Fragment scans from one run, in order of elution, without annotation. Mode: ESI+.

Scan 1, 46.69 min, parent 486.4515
59.004  25.5
60.037  100.0
88.120  28.6
103.108  5.0
111.140  4.0
201.942  5.6
202.244  5.7
284.344  4.3
302.857  4.5
335.063  7.4
357.686  5.7
358.424  14.5
359.735  5.8
374.241  4.7
375.104  16.2
387.052  9.2
398.972  4.6
402.349  7.1
402.811  6.0
403.135  9.6
415.145  5.9
419.993  5.3
426.276  6.1
429.185  5.6
451.352  5.8
458.051  6.7
468.460  5.2
469.263  4.1

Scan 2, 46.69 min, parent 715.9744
357.720  25.9
384.873  32.1
385.742  84.2
398.869  24.1
399.874  25.2
400.764  41.3
426.652  36.2
427.811  100.0
441.719  19.6
442.721  20.7
468.663  23.6
469.030  26.3
469.808  75.9
470.277  24.1
483.787  29.1
484.809  49.0
511.876  83.4
512.289  20.1
514.947  22.0
515.846  44.8
516.904  23.4
522.511  20.4
522.874  18.7
543.836  46.5
564.873  38.1
579.963  80.7
592.996  29.4
607.054  61.3

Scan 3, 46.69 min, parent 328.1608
56.990  15.5
71.077  3.8
72.948  3.7
87.992  6.5
91.045  5.2
95.069  4.9
96.984  8.9
98.882  28.3
102.068  7.6
111.142  3.8
152.035  3.6
153.132  3.6
154.164  9.5
175.000  4.4
181.014  5.5
212.948  3.2
221.136  96.8
224.989  57.1
229.022  8.5
230.030  6.4
233.042  4.0
233.836  4.9
234.163  8.5
238.962  100.0
244.067  3.5
246.169  4.5
286.275  3.4
311.138  4.2

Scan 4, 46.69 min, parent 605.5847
67.058  14.0
69.060  15.0
70.961  12.9
80.991  19.1
83.108  27.4
85.082  10.3
95.079  28.4
102.073  7.1
107.059  5.9
109.095  23.4
111.049  26.2
121.025  13.7
122.953  9.7
135.158  8.7
137.147  7.2
141.172  5.8
151.062  8.3
219.273  5.8
247.262  8.4
264.295  6.0
265.217  27.2
267.113  6.6
299.223  100.0
346.333  81.9
402.702  6.1
570.227  5.6
570.556  61.7
576.496  8.4

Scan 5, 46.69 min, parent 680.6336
102.128  10.8
258.269  9.6
308.993  7.3
312.236  20.3
360.778  9.3
383.400  14.0
388.672  23.5
416.950  8.4
430.995  15.3
436.125  7.6
437.283  14.9
472.747  26.9
495.253  83.8
495.599  21.1
513.883  12.0
514.925  25.8
519.475  15.2
522.152  7.6
529.946  9.5
551.382  100.0
551.894  7.2
556.930  29.8
577.789  13.1
607.293  52.8
607.648  48.4
644.314  16.3
662.422  31.4
663.446  43.9

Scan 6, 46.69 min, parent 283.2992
54.919  11.3
142.035  100.0

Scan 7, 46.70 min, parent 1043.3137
109.144  9.3
294.184  7.6
355.879  6.1
383.657  8.7
384.017  9.2
384.725  40.0
397.185  7.9
399.884  23.1
426.684  36.1
427.069  28.1
440.876  14.2
441.771  29.7
442.207  10.1
468.861  55.6
482.754  10.5
483.926  22.9
484.760  10.9
510.838  70.9
518.768  16.8
522.976  8.1
524.904  6.8
525.901  53.2
552.659  14.6
553.023  100.0
553.534  11.8
564.815  13.5
585.084  29.5
698.990  18.8

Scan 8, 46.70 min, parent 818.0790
156.934  14.0
166.141  29.8
184.121  100.0
354.752  17.6
355.112  24.3
359.141  21.5
373.259  15.1
384.935  17.9
398.911  15.9
424.763  34.9
425.415  22.2
438.495  14.7
442.006  23.3
458.937  15.8
468.727  36.3
486.360  21.6
495.827  15.5
510.995  21.6
525.750  39.0
526.943  19.7
538.030  15.4
552.957  46.3
557.656  26.8
577.814  23.2
591.760  21.1
621.744  16.0
757.636  23.7
758.032  24.0

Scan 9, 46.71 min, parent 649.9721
81.109  12.0
156.184  6.6
353.990  12.7
356.662  10.2
357.710  28.9
372.736  20.8
381.955  27.3
396.857  15.1
398.010  7.7
400.179  10.5
424.010  12.1
440.931  16.8
465.806  18.5
466.118  21.5
480.549  9.4
483.747  11.1
507.835  45.3
508.305  14.4
511.958  9.0
522.838  29.0
541.264  6.6
549.610  7.1
549.995  100.0
554.752  8.7
557.809  8.1
574.473  6.8
613.612  7.2
614.049  9.6

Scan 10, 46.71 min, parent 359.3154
54.894  6.9
55.925  2.0
57.026  5.4
71.023  3.9
81.079  3.8
83.076  2.3
90.970  2.2
94.996  4.1
99.034  100.0
100.015  42.5
225.041  3.4
226.179  5.1
269.028  3.2
270.035  18.4
341.401  3.3

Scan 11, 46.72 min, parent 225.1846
54.900  100.0
56.984  3.3
79.013  10.7
81.069  36.5
99.066  2.2
104.984  27.5
146.965  4.6
208.932  2.6

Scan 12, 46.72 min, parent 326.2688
54.917  4.5
56.959  13.2
58.984  37.8
61.988  2.4
71.065  6.3
84.020  2.2
84.907  3.5
88.026  8.8
88.927  3.5
102.016  3.3
117.123  10.2
121.042  10.3
133.081  3.0
141.986  2.0
165.200  2.7
183.063  9.4
210.190  5.0
225.964  2.7
241.930  100.0
284.094  7.7
308.127  2.7
309.318  4.1

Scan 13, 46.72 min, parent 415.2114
72.972  4.8
90.985  6.5
102.123  3.2
119.127  100.0
151.034  2.1
344.925  13.0

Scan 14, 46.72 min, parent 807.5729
86.070  8.7
124.975  4.2
146.921  4.1
184.024  100.0
185.059  17.5
602.586  2.7
624.712  14.8
748.580  5.5
807.568  16.9

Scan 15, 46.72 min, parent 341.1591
54.909  16.9
56.925  11.4
66.963  3.4
71.044  5.0
72.954  63.8
81.062  3.2
83.083  2.9
84.914  3.1
91.001  54.1
93.019  3.1
94.925  2.4
99.002  100.0
109.039  4.2
135.142  2.4
200.083  2.2
285.226  3.7
299.233  3.8
324.884  16.2
325.255  10.5

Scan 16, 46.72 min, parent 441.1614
69.037  2.1
99.083  100.0
102.123  6.5
121.022  2.0
159.122  4.3
226.798  2.2
265.227  2.1
352.208  35.8
356.688  23.1
357.281  2.1
370.784  8.9
381.330  5.4
398.816  3.6

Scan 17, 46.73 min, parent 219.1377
45.963  3.0
55.038  6.0
56.026  4.3
58.906  3.3
68.926  2.2
70.013  3.3
83.050  9.5
84.099  8.2
90.059  2.7
99.076  2.7
100.054  100.0
101.059  9.7
101.955  4.2
111.074  15.0
112.097  18.0
123.059  2.5
127.005  2.7
128.996  4.0
130.147  5.0
148.170  2.4
155.007  10.2
155.970  24.6
160.024  4.8
161.997  2.5
173.047  10.1
174.024  12.8
183.044  2.9
200.133  2.2

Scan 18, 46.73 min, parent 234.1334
55.010  21.6
57.027  17.1
70.996  7.3
83.065  13.9
84.885  3.8
89.065  12.0
92.972  11.8
96.892  5.6
99.103  11.1
101.076  17.4
108.143  4.6
111.094  50.9
116.990  4.3
122.142  4.0
129.005  16.9
135.076  10.5
145.101  3.3
147.125  8.0
155.039  100.0
160.869  4.5
172.972  99.1
174.056  5.0
178.101  7.3
188.068  4.6
198.995  20.3
206.090  8.9
216.132  8.8
217.080  93.1

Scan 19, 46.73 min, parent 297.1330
54.944  17.8
56.986  23.7
69.060  16.3
70.961  9.3
72.949  14.2
75.036  5.2
80.955  16.2
83.051  9.6
88.071  3.0
91.021  17.1
93.070  8.3
94.988  4.4
97.124  6.8
111.130  3.4
121.026  5.2
132.982  4.1
138.971  4.9
163.046  3.5
180.996  4.5
199.128  3.9
225.098  33.3
226.046  11.6
226.886  100.0
229.037  14.5
231.079  4.9
266.789  3.7
280.937  9.5
283.069  22.0

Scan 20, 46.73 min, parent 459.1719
57.009  8.9
73.016  23.7
101.902  8.4
111.092  11.2
119.107  14.0
148.960  57.0
149.965  22.3
159.034  41.3
167.058  48.7
168.131  25.3
221.040  61.8
222.054  61.8
225.011  100.0
225.919  45.0
226.229  28.5
228.113  10.0
239.017  76.5
239.958  68.0
281.945  15.1
285.125  9.4
286.094  8.1
294.979  19.9
296.135  18.4
299.204  60.9
300.007  75.6
370.080  16.9
382.781  8.6
383.286  41.5

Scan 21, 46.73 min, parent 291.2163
56.902  37.0
58.987  18.7
68.960  6.3
70.985  6.2
81.066  7.7
84.996  10.1
94.998  9.2
96.975  10.9
104.914  7.8
109.044  13.5
111.017  7.1
121.023  100.0
122.961  23.2
133.062  10.8
137.183  6.6
138.892  5.8
142.887  7.2
147.046  8.8
161.007  8.0
175.103  5.8
179.102  11.1
189.118  6.1
197.126  36.1
212.961  12.3
231.221  11.0
243.261  6.2
244.916  5.7
273.115  11.2

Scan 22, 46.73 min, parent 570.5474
66.960  29.8
69.052  40.8
72.073  19.8
81.102  33.5
83.098  60.1
85.037  43.8
95.075  100.0
96.127  33.7
97.090  19.9
99.089  16.4
110.149  25.0
111.085  15.4
121.026  19.4
128.988  17.4
133.021  27.0
135.088  57.6
136.907  31.4
149.058  26.9
151.101  14.1
226.287  26.1
251.084  22.7
253.265  25.7
272.277  24.8
299.018  17.8
345.414  24.0
490.830  17.1
526.430  21.5
541.251  33.8

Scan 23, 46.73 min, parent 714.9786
120.931  13.8
355.853  34.1
383.688  75.5
398.748  33.0
399.752  19.9
423.905  13.0
424.829  15.4
426.063  21.3
439.783  17.0
440.804  58.2
466.799  13.3
467.924  83.4
482.729  30.5
483.173  27.8
492.842  14.8
509.901  100.0
513.847  39.1
514.279  19.8
525.980  15.3
541.869  60.9
548.814  15.8
562.963  19.1
563.894  17.1
576.925  13.7
577.921  59.7
590.816  26.6
604.907  52.1
714.977  21.7

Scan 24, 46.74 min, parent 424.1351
56.954  8.8
58.912  3.4
73.892  4.5
87.998  7.1
89.002  9.6
99.093  100.0
101.056  5.2
102.081  11.4
132.872  5.6
151.094  3.8
165.034  2.8
167.867  3.0
183.222  2.8
186.071  4.1
199.225  3.7
202.037  4.6
255.179  3.5
265.153  3.8
300.195  3.0
346.869  3.1
351.947  10.7
353.747  41.0
354.112  26.0
355.319  7.7
364.083  4.4
381.466  6.6
381.956  10.8
384.954  3.1

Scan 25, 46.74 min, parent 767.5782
88.006  5.2
88.946  7.7
102.083  10.2
108.974  4.1
112.092  3.1
184.105  100.0
185.079  20.9
202.151  5.3
223.230  3.0
269.164  3.7
328.107  2.9
440.314  3.0
476.206  4.7
488.248  3.9
521.601  3.9
524.387  3.1
541.712  3.4
569.217  4.6
572.638  6.4
584.682  8.9
648.417  3.3
655.204  4.0
661.323  3.9
666.427  3.4
672.586  4.0
691.738  3.4
708.465  6.6
749.150  3.7

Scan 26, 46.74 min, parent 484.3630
56.966  17.0
57.999  7.6
58.924  3.9
70.992  5.8
84.042  5.6
85.022  12.4
87.057  7.0
89.113  15.1
101.042  29.0
102.076  100.0
112.036  4.0
123.053  7.3
130.968  4.0
133.018  13.9
160.876  4.9
184.031  7.2
185.076  8.8
215.902  4.5
284.353  10.0
285.102  6.9
338.337  4.7
356.381  8.4
361.178  4.2
372.778  8.9
384.991  8.1
400.889  4.8
442.199  6.8
467.912  6.9

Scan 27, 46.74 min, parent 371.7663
73.013  3.9
73.900  2.2
91.079  4.7
285.027  2.0
285.938  5.3
301.992  2.5
355.912  10.6
357.816  100.0

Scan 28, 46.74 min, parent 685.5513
108.847  7.8
166.933  5.2
175.042  4.8
183.965  5.4
202.020  5.3
222.134  6.9
225.163  13.5
226.137  8.5
240.059  4.6
272.274  4.9
280.946  4.6
284.009  4.0
285.870  7.1
286.226  4.6
298.851  9.6
299.963  6.6
343.043  4.2
354.769  7.0
355.107  14.7
355.997  26.4
358.885  11.0
359.207  9.2
360.063  24.0
429.220  6.4
429.870  14.8
430.274  20.9
534.928  4.6
570.595  100.0

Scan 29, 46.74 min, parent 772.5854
86.076  3.8
149.067  6.2
166.872  3.9
184.004  100.0
185.035  2.1
220.752  2.0
221.132  12.0
225.015  7.4
227.087  4.4
239.092  12.8
295.105  4.0
299.050  6.1
313.058  3.1
369.071  6.2
465.878  2.4
508.191  2.4
648.712  2.0
713.124  2.8

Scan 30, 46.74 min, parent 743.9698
183.957  8.4
384.692  10.8
385.145  6.1
412.991  18.5
426.867  7.7
427.238  5.4
427.843  28.9
441.785  11.3
454.836  43.4
468.870  8.0
469.787  25.9
483.987  7.9
484.696  9.8
496.771  51.6
506.595  5.3
510.967  6.2
511.516  7.0
511.892  36.3
512.416  6.5
525.933  15.5
538.632  26.0
538.941  70.8
539.246  13.3
554.713  8.6
578.867  12.8
588.934  5.2
620.895  100.0
708.430  6.3

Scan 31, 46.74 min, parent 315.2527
55.935  7.7
56.968  39.1
68.954  15.8
71.006  30.9
81.026  27.7
82.075  7.6
91.043  51.6
92.056  33.3
93.038  14.0
95.011  8.5
97.061  23.9
105.022  7.0
107.120  8.8
111.088  10.5
121.089  55.6
139.052  100.0
148.999  30.8
150.058  10.8
150.844  8.8
159.035  10.3
185.057  24.3
187.163  12.4
203.081  87.2
225.037  15.7
226.104  31.1
227.091  12.9
297.011  6.8
315.249  42.6

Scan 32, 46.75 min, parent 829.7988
71.054  2.5
93.122  2.4
109.054  3.8
111.004  2.1
123.099  3.0
184.031  14.1
225.157  6.4
272.198  6.2
523.500  41.2
570.586  100.0
570.962  4.3
571.303  2.9
646.553  4.2
745.902  2.2

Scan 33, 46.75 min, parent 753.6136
85.958  8.4
184.020  100.0
185.051  30.3
186.139  14.1
382.753  2.8
570.499  5.9

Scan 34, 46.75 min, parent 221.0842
56.974  4.7
58.997  3.3
73.038  17.9
74.015  3.2
75.053  9.0
90.999  18.4
92.065  3.4
93.009  9.9
95.028  5.0
99.072  2.3
107.134  2.2
121.138  3.4
123.096  2.9
135.072  3.0
139.020  2.5
149.068  100.0
176.952  4.0
181.131  2.8
195.089  2.4
208.879  4.5

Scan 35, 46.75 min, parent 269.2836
54.941  33.3
56.905  17.7
67.022  2.1
69.069  8.6
70.972  4.3
81.063  5.2
83.114  5.0
85.058  3.0
95.088  4.6
97.061  4.6
99.043  100.0
107.115  2.0
109.081  3.4
111.059  3.3
123.095  3.4
125.074  5.7
135.105  2.1
149.138  2.6
153.060  3.5
185.018  3.0
195.000  3.2
209.208  2.2
213.100  5.1
241.030  3.8
250.963  2.2

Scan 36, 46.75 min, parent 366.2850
57.014  41.2
58.933  19.0
68.936  9.4
71.102  18.4
83.005  22.0
88.101  97.5
95.118  12.6
97.111  18.2
110.997  16.1
115.033  11.1
136.954  13.3
142.079  9.1
153.131  8.8
157.090  11.1
164.928  8.0
177.069  7.4
184.164  11.3
195.111  8.0
202.210  10.7
212.102  8.7
250.098  8.2
252.070  7.9
263.847  14.1
268.819  9.3
292.188  9.5
331.182  18.1
348.277  18.7
366.286  100.0

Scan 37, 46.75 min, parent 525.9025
356.781  2.0
371.799  51.6
383.731  3.0
384.752  2.1
385.734  3.5
398.669  4.2
399.089  4.7
399.792  100.0
417.922  3.0
441.829  30.3
483.729  5.2
484.080  2.5

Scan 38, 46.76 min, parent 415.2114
71.062  9.3
74.025  11.6
88.015  7.5
90.997  9.6
98.994  6.2
100.866  4.1
102.038  10.5
102.973  4.0
111.055  4.4
119.028  100.0
120.143  55.8
123.093  3.4
129.070  10.2
132.939  5.7
135.143  3.2
148.883  5.2
151.019  3.4
177.073  3.4
202.233  3.3
211.985  3.9
221.222  3.7
255.113  7.8
283.168  3.5
314.194  3.8
345.915  18.9
346.254  15.3
381.203  3.5
398.270  4.2

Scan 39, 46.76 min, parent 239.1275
54.928  7.5
57.000  26.4
59.052  6.2
69.091  6.0
70.974  5.4
72.989  36.7
81.034  14.7
83.077  11.0
85.085  4.4
89.012  25.6
91.048  50.3
93.065  5.2
95.039  12.3
96.984  3.8
102.098  15.4
111.075  6.6
118.934  9.8
123.094  13.5
127.112  4.4
133.041  10.8
148.962  9.0
155.002  4.4
163.002  6.7
178.936  7.3
181.075  4.2
182.986  4.3
203.148  4.0
221.081  100.0

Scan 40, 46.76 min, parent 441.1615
56.963  4.1
59.960  14.5
81.046  4.2
88.061  100.0
97.058  4.3
99.018  64.6
99.956  26.0
102.122  38.2
103.034  7.3
111.033  5.8
116.911  13.2
123.011  5.0
135.909  7.4
159.122  4.2
176.061  3.1
329.988  3.2
335.247  4.5
353.071  16.9
357.918  21.8
366.252  3.7
371.438  28.0
371.887  36.9
381.939  6.6
382.249  7.1
391.382  4.8
400.059  7.2
403.861  4.0
406.138  3.7

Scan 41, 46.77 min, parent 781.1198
102.072  20.7
184.020  65.3
241.947  12.7
383.791  17.0
399.814  28.2
413.665  17.1
425.748  18.8
439.844  12.0
467.857  15.1
509.676  13.3
510.189  16.5
524.560  15.9
525.025  42.4
527.131  15.7
550.722  13.5
551.870  100.0
552.314  27.1
583.934  55.5
588.247  17.4
588.638  12.2
598.472  55.7
599.051  18.5
632.174  12.2
664.262  14.4
680.665  12.2
703.017  14.5
722.252  12.9
722.670  28.8

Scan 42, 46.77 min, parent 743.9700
183.827  14.9
184.173  48.7
224.980  10.4
400.785  14.6
413.753  26.6
428.834  25.7
429.976  14.7
442.891  17.3
454.758  24.7
455.855  30.8
457.391  10.3
469.836  15.1
470.417  21.3
470.873  17.3
484.858  9.5
485.919  11.2
497.847  28.4
511.825  20.8
512.857  73.3
526.993  13.6
538.807  17.2
539.678  12.6
540.034  72.2
579.988  15.9
620.882  20.9
621.811  100.0
622.195  29.5
685.290  9.5

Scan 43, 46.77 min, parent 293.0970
54.933  2.9
56.979  16.0
58.959  14.9
69.055  5.6
71.085  5.3
81.015  6.8
95.100  7.9
99.066  3.6
101.064  100.0
108.967  6.3
121.061  4.2
122.999  82.8
125.016  3.2
133.121  4.6
137.142  4.1
149.014  30.8
150.985  3.3
161.050  3.3
176.945  4.6
180.907  5.4
197.003  8.9
233.156  4.4
237.230  8.6
247.143  3.5
251.194  4.2
257.079  5.1
275.134  9.1
279.044  5.3

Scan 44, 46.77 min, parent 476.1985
88.085  100.0
102.064  45.1
141.985  86.3
148.977  27.4
167.018  36.5
168.127  30.2
202.122  31.2
221.116  31.2
222.079  38.9
223.006  32.8
224.990  54.8
225.965  44.4
227.005  70.8
228.134  44.4
239.097  24.7
239.954  73.6
241.110  71.6
242.096  39.5
284.198  30.7
284.824  29.0
296.020  33.5
296.942  47.1
298.134  36.5
300.354  23.2
301.062  58.4
301.930  44.2
371.902  30.8
372.261  64.6

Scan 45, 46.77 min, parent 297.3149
54.935  17.3
57.000  36.6
69.047  21.0
71.024  14.4
73.048  26.1
74.890  7.3
81.057  16.5
83.112  7.3
85.074  8.2
91.025  23.1
92.112  5.8
93.124  6.8
95.055  8.1
107.143  5.2
121.129  6.9
133.178  5.3
181.017  4.3
187.040  4.9
199.208  4.4
225.039  36.4
226.049  32.4
227.039  100.0
227.742  4.3
229.027  18.6
237.143  6.5
279.100  9.5
281.150  11.4
282.797  10.4

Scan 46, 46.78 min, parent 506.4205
74.067  6.2
86.004  2.5
88.125  100.0
102.088  10.3
123.078  2.1
202.024  3.0
232.823  2.3
284.044  2.9
325.713  2.4
371.977  3.0
401.919  2.2
416.979  2.1
488.545  3.6

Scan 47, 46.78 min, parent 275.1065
44.948  8.9
56.900  10.5
69.026  7.6
71.059  12.1
81.115  11.0
85.092  7.5
95.123  14.2
97.046  10.7
104.990  100.0
106.996  7.5
109.146  18.2
111.104  9.6
121.090  12.8
123.077  27.8
135.147  20.5
137.011  7.4
145.042  8.1
149.065  13.2
151.152  15.8
159.090  9.7
163.204  6.9
171.142  7.7
192.951  8.2
197.046  57.5
215.140  14.9
229.139  7.4
233.044  6.8
257.210  27.4

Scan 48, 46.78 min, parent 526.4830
57.068  7.9
70.951  5.6
89.012  12.7
100.054  100.0
100.890  9.7
102.094  51.7
123.156  8.8
133.141  18.9
177.028  12.8
184.052  6.1
202.216  18.9
210.239  6.6
239.102  5.6
334.815  6.5
356.663  6.5
372.911  24.9
375.689  36.6
385.221  12.8
399.900  9.3
400.707  40.4
401.231  5.4
442.931  16.1
455.338  5.6
456.513  6.3
476.354  16.6
485.464  7.9
509.411  9.4
514.288  13.7

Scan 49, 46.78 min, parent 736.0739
73.997  51.6
88.034  49.0
183.940  45.1
230.812  19.5
355.777  29.2
383.761  29.7
425.809  65.2
426.401  21.3
472.074  26.0
482.511  21.6
499.318  26.3
506.243  19.2
509.807  56.7
511.875  18.6
514.513  33.5
514.818  24.4
524.379  19.8
525.131  29.5
536.840  30.9
538.970  39.4
542.784  22.9
551.997  100.0
556.674  25.7
618.811  36.3
619.151  23.6
657.869  90.5
658.216  39.0
694.082  22.2

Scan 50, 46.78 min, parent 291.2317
56.991  39.6
58.893  8.4
69.063  11.3
70.991  13.5
81.092  14.4
97.075  6.4
105.025  17.4
109.117  13.3
111.053  8.1
121.139  100.0
123.053  19.0
129.104  6.4
132.951  5.5
134.951  7.8
148.867  6.9
151.019  6.8
159.040  9.0
161.137  5.9
167.082  5.9
173.044  6.1
178.966  15.9
189.193  11.5
197.023  32.0
217.064  8.1
231.095  11.0
245.150  12.6
249.232  6.8
273.262  14.9

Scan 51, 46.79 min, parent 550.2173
167.025  2.0
221.138  6.3
222.087  5.1
223.081  4.8
224.000  2.5
224.934  2.6
239.118  6.7
240.105  5.5
241.010  5.9
242.072  2.1
298.101  2.6
301.032  2.2
355.844  2.3
356.667  31.1
372.045  2.3
383.664  5.2
384.733  100.0
425.904  2.2
426.816  59.2
468.948  34.4
510.954  13.9

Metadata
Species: Homo sapiens
Mass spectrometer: Orbitrap Eclipse
Study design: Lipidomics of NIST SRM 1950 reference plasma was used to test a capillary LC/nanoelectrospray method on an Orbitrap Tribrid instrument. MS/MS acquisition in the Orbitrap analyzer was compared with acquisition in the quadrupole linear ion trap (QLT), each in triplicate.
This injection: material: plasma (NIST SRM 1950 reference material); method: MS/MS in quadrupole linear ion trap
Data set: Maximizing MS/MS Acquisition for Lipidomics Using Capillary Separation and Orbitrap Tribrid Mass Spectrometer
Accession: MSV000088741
